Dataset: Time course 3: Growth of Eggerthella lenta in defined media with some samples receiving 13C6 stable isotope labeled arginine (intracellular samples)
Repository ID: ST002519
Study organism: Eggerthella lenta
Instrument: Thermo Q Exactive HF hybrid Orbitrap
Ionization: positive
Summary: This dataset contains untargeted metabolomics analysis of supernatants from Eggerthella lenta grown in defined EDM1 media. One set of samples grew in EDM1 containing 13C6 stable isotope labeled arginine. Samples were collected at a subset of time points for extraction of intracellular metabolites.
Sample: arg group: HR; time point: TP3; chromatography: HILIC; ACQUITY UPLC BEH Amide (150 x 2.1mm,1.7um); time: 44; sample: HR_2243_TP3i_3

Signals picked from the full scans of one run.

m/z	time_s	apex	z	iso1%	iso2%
192.138	67	3.1e5	-	-	-
185.984	67	3.1e5	-	-	-
463.845	67	2.9e5	-	-	-
209.154	67	2.9e5	-	-	-
518.362	67	2.9e5	-	-	-
95.049	67	2.7e5	-	-	-
99.081	67	2.4e5	-	-	-
408.788	67	2.1e5	-	-	-
97.965	67	1.8e5	-	-	-
128.107	67	7.7e5	-	-	-
124.087	67	7.6e5	-	-	-
195.186	67	7.5e5	-	-	-
99.512	67	7.4e5	-	-	-
214.147	67	7.2e5	-	-	-
73.065	67	7.0e5	-	-	-
416.374	67	6.5e5	-	-	-
97.514	67	6.4e5	-	-	-
163.991	67	5.9e5	-	-	-
154.990	67	5.8e5	-	-	-
130.159	67	5.8e5	-	-	-
402.358	67	5.7e5	-	-	-
99.014	67	5.1e5	-	-	-
214.029	67	4.9e5	-	-	-
184.540	67	4.6e5	-	-	-
286.274	67	4.4e5	-	-	-
316.321	67	4.2e5	-	-	-
137.000	67	4.2e5	-	-	-
314.306	67	3.9e5	-	-	-
125.108	67	3.9e5	-	-	-
129.959	67	3.9e5	-	-	-
100.510	67	3.8e5	-	-	-
430.389	67	3.5e5	-	-	-
184.134	67	3.2e5	-	-	-
434.822	67	3.1e5	-	-	-
84.081	67	3.1e5	-	-	-
182.191	67	2.9e5	-	-	-
122.964	67	2.8e5	-	-	-
107.070	67	2.8e5	-	-	-
141.091	67	2.6e5	-	-	-
110.522	67	2.6e5	-	-	-
